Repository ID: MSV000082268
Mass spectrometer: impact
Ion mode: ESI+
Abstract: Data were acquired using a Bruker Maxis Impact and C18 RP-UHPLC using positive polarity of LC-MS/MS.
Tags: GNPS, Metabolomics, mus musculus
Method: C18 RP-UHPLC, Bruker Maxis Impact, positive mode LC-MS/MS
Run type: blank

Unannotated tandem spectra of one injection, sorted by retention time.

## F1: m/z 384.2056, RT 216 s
strong (>30%): 133.0868 384.2073

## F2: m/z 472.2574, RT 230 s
strong (>30%): 472.2590
medium (5-30%): 469.2504 469.7524
weak (<5%): 89.0629 133.0873 177.1136 221.1402 240.1137 277.0982 447.2325 470.2490

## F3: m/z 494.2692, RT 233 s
strong (>30%): 494.2709
medium (5-30%): 89.0607 133.0872 491.2618 491.7636 492.2680 492.2942
weak (<5%): 144.0784

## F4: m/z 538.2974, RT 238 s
strong (>30%): 538.2971
medium (5-30%): 177.1116 535.2816 535.7910
weak (<5%): 89.0616 133.0882 148.0036 166.0889 536.2977

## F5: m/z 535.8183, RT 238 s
strong (>30%): 89.0607 133.0871 144.0774 177.1104

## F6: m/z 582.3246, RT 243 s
strong (>30%): 582.3225
medium (5-30%): 133.0885 579.3179 580.3169
weak (<5%): 89.0609 144.0791 166.0908 579.8195

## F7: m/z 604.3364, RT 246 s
strong (>30%): 604.3339
medium (5-30%): 133.0864 144.0788 601.3253 602.3346
weak (<5%): 601.8289

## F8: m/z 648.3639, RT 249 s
strong (>30%): 648.3604
medium (5-30%): 89.0592 133.0877 144.0778 166.0911 177.1138 645.3459 645.8486

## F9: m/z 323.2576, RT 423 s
strong (>30%): 151.0628 164.0703 286.2159 304.2270 305.2283

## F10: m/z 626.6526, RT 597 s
strong (>30%): 623.0326 624.0357
medium (5-30%): 190.9028 541.0084 542.0088 559.0201 625.0294
weak (<5%): 478.9956 540.0010 622.0288

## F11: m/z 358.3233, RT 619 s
strong (>30%): 219.1757
medium (5-30%): 115.9664 117.9611 162.1031 189.1281 203.1453 220.1769 233.1908 273.2200 343.3003
weak (<5%): 163.1124

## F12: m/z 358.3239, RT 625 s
strong (>30%): 219.1746
medium (5-30%): 161.0951 163.1133 203.1434 205.1588 220.1786 273.2216 343.3011
weak (<5%): 217.1606

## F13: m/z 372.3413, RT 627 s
strong (>30%): 233.1899
medium (5-30%): 177.1282 217.1605 234.1918
weak (<5%): 218.1608

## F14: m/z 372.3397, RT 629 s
strong (>30%): 233.1912
medium (5-30%): 217.1611 218.1607 234.1932
